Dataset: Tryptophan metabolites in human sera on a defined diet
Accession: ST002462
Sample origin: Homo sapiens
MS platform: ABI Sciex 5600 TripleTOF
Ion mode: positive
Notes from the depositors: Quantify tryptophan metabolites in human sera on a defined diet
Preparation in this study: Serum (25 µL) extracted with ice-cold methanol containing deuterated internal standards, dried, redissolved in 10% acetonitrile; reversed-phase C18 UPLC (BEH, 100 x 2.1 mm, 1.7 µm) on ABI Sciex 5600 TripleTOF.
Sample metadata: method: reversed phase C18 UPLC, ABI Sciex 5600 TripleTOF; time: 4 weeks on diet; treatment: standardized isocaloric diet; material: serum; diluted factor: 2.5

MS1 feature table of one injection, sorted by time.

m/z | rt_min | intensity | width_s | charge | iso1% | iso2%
249.196 | 19.09 | 2.4e2 | 14 | - | - | -
227.188 | 19.09 | 2.2e2 | 14 | - | - | -
109.110 | 19.09 | 2.0e2 | 14 | - | - | -
242.201 | 19.09 | 2.0e2 | 11 | - | - | -
147.130 | 19.09 | 1.9e2 | 14 | - | - | -
170.169 | 19.09 | 1.7e2 | 9 | - | - | -
149.146 | 19.09 | 1.7e2 | 16 | - | - | -
107.094 | 19.09 | 1.6e2 | 14 | - | - | -
91.061 | 19.09 | 1.6e2 | 16 | - | - | -
131.097 | 19.09 | 1.4e2 | 9 | - | - | -
334.345 | 19.09 | 1.4e2 | 14 | - | - | -
128.118 | 19.09 | 1.4e2 | 11 | - | - | -
313.179 | 19.09 | 1.3e2 | 87 | - | - | -
121.111 | 19.09 | 1.1e2 | 14 | - | - | -
123.127 | 19.09 | 8.9e1 | 25 | - | - | -
111.090 | 19.09 | 8.4e1 | 23 | - | - | -
97.109 | 19.09 | 8.3e1 | 16 | - | - | -
179.160 | 19.09 | 8.2e1 | 18 | - | - | -
97.073 | 19.09 | 8.2e1 | 23 | - | - | -
423.819 | 19.09 | 8.0e1 | 30 | - | - | -
296.328 | 19.09 | 8.0e1 | 9 | - | - | -
180.192 | 19.09 | 7.3e1 | 21 | - | - | -
153.106 | 19.09 | 6.8e1 | 16 | - | - | -
105.078 | 19.09 | 6.4e1 | 18 | - | - | -
151.161 | 19.09 | 5.8e1 | 18 | - | - | -
275.191 | 19.09 | 5.4e1 | 14 | - | - | -
83.092 | 19.09 | 4.8e1 | 23 | - | - | -
137.108 | 19.09 | 4.7e1 | 14 | - | - | -
266.203 | 19.13 | 1.0e3 | 25 | 1 | 26 | -
409.801 | 19.13 | 6.7e2 | 23 | 2 | 46 | -
424.826 | 19.13 | 6.5e2 | 11 | - | - | -
412.825 | 19.13 | 5.4e2 | 32 | - | - | -
357.844 | 19.13 | 5.1e2 | 41 | - | - | -
424.331 | 19.13 | 5.0e2 | 14 | - | - | -
411.817 | 19.13 | 4.6e2 | 32 | 2 | 61 | -
351.323 | 19.13 | 3.6e2 | 18 | 2 | 56 | -
220.190 | 19.13 | 2.5e2 | 9 | - | - | -
467.425 | 19.13 | 2.3e2 | 16 | - | - | -
263.268 | 19.13 | 1.9e2 | 16 | - | - | -
395.379 | 19.13 | 1.6e2 | 16 | - | - | -
